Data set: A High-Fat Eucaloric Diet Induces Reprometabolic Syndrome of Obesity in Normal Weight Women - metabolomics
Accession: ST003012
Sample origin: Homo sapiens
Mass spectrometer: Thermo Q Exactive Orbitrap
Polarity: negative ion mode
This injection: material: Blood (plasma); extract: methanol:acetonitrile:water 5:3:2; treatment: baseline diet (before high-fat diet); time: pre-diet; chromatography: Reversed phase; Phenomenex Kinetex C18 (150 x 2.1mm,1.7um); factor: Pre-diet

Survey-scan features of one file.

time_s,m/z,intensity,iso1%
115,94.979,2.3e6,-
116,144.044,1.1e7,10
116,421.226,4.7e5,24
116,325.185,4.1e6,20
116,293.180,7.6e5,14
116,554.347,3.7e6,29
116,540.331,2.8e6,27
116,582.378,4.7e5,-
117,568.363,4.0e5,-
117,207.105,4.6e6,8
117,161.099,4.4e6,8
117,339.200,2.0e6,20
117,237.098,7.2e5,-
117,283.104,6.6e5,7
117,222.121,6.3e5,-
117,297.120,4.0e5,-
118,221.121,2.0e7,8
118,476.279,5.8e5,29
118,158.060,3.5e6,10
119,776.545,5.8e5,46
119,579.350,7.9e5,-
121,578.347,2.4e6,-
121,564.331,1.8e6,28
124,443.142,1.5e6,29
124,850.561,8.4e5,-
124,143.107,1.8e6,8
125,239.060,1.0e7,1
125,223.028,1.8e6,-
125,240.058,1.3e6,10
125,357.123,5.9e5,21
125,119.034,4.9e5,-
125,405.268,6.1e5,24
125,419.284,4.9e5,27
125,371.139,4.2e5,21
125,465.305,5.2e5,27
125,851.565,4.7e5,-
126,429.180,2.2e6,25
126,160.956,8.6e5,5
127,222.077,5.5e5,13
128,445.200,2.4e6,24
128,431.185,2.2e6,19
128,227.165,8.5e5,15
128,366.166,1.3e6,-
128,443.196,1.1e6,-
128,367.160,5.7e5,-
129,169.123,9.4e5,11
129,473.219,5.6e5,33
129,194.082,6.0e5,9
130,157.122,9.8e6,10
130,365.164,6.1e6,-
130,790.562,9.4e5,-
130,106.040,1.3e7,-
130,383.175,1.6e6,24
130,864.577,1.4e6,56
130,840.577,1.1e6,52
130,503.163,7.4e5,-
130,826.562,6.2e5,-
132,313.079,3.7e6,-
132,314.078,7.1e5,-
132,315.075,4.8e5,13
132,91.021,4.4e5,-
132,195.138,4.5e5,-
133,351.203,1.1e7,19
133,365.219,8.3e6,20
133,305.198,4.2e6,13
133,411.170,2.1e6,24
133,425.186,1.5e6,25
133,183.138,8.0e5,10
133,489.147,6.3e5,-
133,257.176,4.8e5,-
133,311.223,4.7e5,18
133,405.305,4.0e5,30
133,446.171,4.0e5,-
134,171.138,9.9e6,10
135,83.024,6.1e6,-
135,403.289,6.0e5,28
135,391.288,5.7e5,22
135,389.275,4.7e5,-
135,792.576,4.0e5,-
136,271.228,4.1e5,16
136,106.040,2.4e7,-
136,83.024,6.2e6,-
136,269.212,6.5e5,17
138,197.154,5.7e5,15
139,165.040,3.1e6,5
139,185.154,1.0e6,14
140,123.055,9.6e5,-
140,134.071,7.0e5,-
140,223.170,4.6e5,-
141,205.159,1.8e6,14
143,106.040,3.2e7,-
144,469.285,6.1e5,-
144,83.024,7.2e6,-
145,199.170,5.6e6,13
145,297.244,4.5e5,23
146,467.287,1.1e7,29
146,407.266,1.9e6,-
146,453.271,6.9e6,-
146,396.349,4.5e5,27
146,225.186,1.9e6,15
148,239.060,1.2e6,-
148,408.268,4.9e5,-
149,454.274,1.9e6,-
149,301.218,5.1e5,16
149,100.998,3.9e5,-
151,83.024,6.8e6,-
151,470.261,8.7e5,-
151,695.313,2.6e6,39
151,681.297,1.4e6,36
151,213.186,9.2e5,14
151,443.243,9.4e5,27
151,455.269,4.4e5,-
152,277.217,5.8e6,18
153,327.233,6.8e6,24
153,83.024,5.9e6,-
155,106.040,3.0e7,-
155,83.024,6.6e6,-
155,96.055,4.5e5,-
157,105.044,5.4e5,-
158,303.233,3.9e6,23
158,227.201,1.2e7,16
158,557.497,5.3e5,42
159,329.249,4.7e5,25
160,253.217,1.1e7,17
160,583.513,4.4e5,41
161,106.040,2.7e7,-
162,83.024,5.4e6,-
162,116.927,1.8e7,-
163,279.233,5.6e7,19
163,609.529,2.0e6,47
163,325.239,1.0e6,21
163,347.221,7.5e5,22
163,329.249,5.3e5,22
163,375.221,4.0e5,-
165,106.040,3.0e7,-
165,83.024,7.6e6,-
166,377.300,5.4e5,-
167,445.333,6.1e5,-
167,305.249,1.3e6,23
167,114.933,1.1e6,-
167,134.893,5.6e5,-
168,241.217,3.0e6,18
169,83.024,6.7e6,-
170,267.233,8.7e5,18
172,83.024,5.7e6,-
172,537.416,5.7e5,32
173,106.040,3.0e7,-
174,389.310,3.8e7,26
174,375.294,2.3e7,23
174,533.407,1.9e6,37
174,519.391,1.8e6,40
174,216.853,4.0e5,-
175,539.432,4.6e5,32
175,467.374,6.5e5,29
177,106.040,3.1e7,-
178,109.039,2.7e6,-
178,92.024,2.4e6,-
178,120.055,2.3e6,-
178,124.050,2.3e6,-
178,90.008,8.7e5,-
178,121.039,4.0e5,-
178,365.265,7.6e5,-
179,255.233,1.1e8,18
179,511.473,1.4e6,36
179,100.998,1.1e6,-
179,90.008,8.3e5,-
179,337.236,4.6e5,-
179,585.529,6.6e6,39
179,301.239,2.8e6,18
179,351.221,2.1e6,17
179,323.221,5.3e5,-
180,116.927,6.1e7,-
180,726.545,9.6e5,43
180,537.489,5.1e5,45
181,121.051,1.9e6,-
181,281.249,9.8e7,20
181,83.024,9.9e6,-
181,611.544,5.4e6,44
181,327.254,2.5e6,21
181,377.237,1.7e6,18
181,563.505,1.1e6,40
182,311.169,1.0e6,-
182,325.185,9.4e5,-
183,146.071,9.1e5,-
183,174.078,6.9e5,-
183,185.083,5.4e5,-
183,156.056,4.4e5,-
183,216.089,4.2e5,-
183,173.082,1.0e6,-
183,161.082,9.5e5,8
183,212.094,6.0e5,-
183,210.078,5.9e5,-
183,183.067,4.4e5,-
184,121.028,7.1e5,-
184,83.024,1.0e7,-
184,177.077,6.5e5,-
184,100.998,1.0e6,-
184,150.066,1.0e6,-
184,307.265,5.9e5,25
184,339.200,5.0e5,-
